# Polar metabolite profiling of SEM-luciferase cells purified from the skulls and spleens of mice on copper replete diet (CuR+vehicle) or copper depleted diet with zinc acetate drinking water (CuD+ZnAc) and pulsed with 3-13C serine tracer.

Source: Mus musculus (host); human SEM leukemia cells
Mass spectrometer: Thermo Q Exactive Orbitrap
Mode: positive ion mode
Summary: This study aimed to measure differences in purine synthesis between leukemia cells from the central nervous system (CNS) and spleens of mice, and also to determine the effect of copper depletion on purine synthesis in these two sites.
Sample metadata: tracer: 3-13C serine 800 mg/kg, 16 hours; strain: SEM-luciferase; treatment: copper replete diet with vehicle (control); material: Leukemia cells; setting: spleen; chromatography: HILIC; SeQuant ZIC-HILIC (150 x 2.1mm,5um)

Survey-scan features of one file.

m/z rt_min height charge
102.127 7.72 5.2e6 -
262.596 7.72 2.3e6 -
258.102 7.73 3.9e9 1
515.179 7.73 6.4e7 1
156.076 7.73 4.6e7 1
259.100 7.73 1.5e7 -
124.999 7.73 1.3e7 -
390.164 7.73 4.0e6 -
104.107 7.75 4.5e8 -
120.065 7.75 9.3e7 1
102.055 7.75 1.3e7 1
336.073 7.75 8.8e6 -
110.071 7.75 6.6e6 -
441.137 7.75 4.3e6 1
104.102 7.79 3.8e6 -
90.055 7.81 1.2e8 -
316.149 7.81 1.0e7 1
487.169 7.81 1.8e6 -
284.097 7.85 3.9e6 -
280.082 7.87 1.4e7 1
230.091 7.87 1.1e7 -
104.103 7.87 6.3e6 -
90.055 7.91 1.2e8 1
106.113 7.91 2.5e6 -
104.136 7.91 2.5e6 -
612.137 7.91 2.2e6 -
665.130 7.91 1.7e6 -
104.103 7.92 1.0e7 -
104.107 7.96 1.1e9 1
105.104 7.98 4.5e6 -
355.052 8.00 8.7e6 -
243.177 8.00 2.8e6 -
104.107 8.02 1.1e9 1
139.122 8.02 7.5e6 -
370.033 8.02 6.6e6 1
136.061 8.02 6.2e6 1
695.100 8.02 3.5e6 1
605.139 8.02 1.7e6 1
348.054 8.04 1.5e8 1
680.116 8.04 1.9e6 1
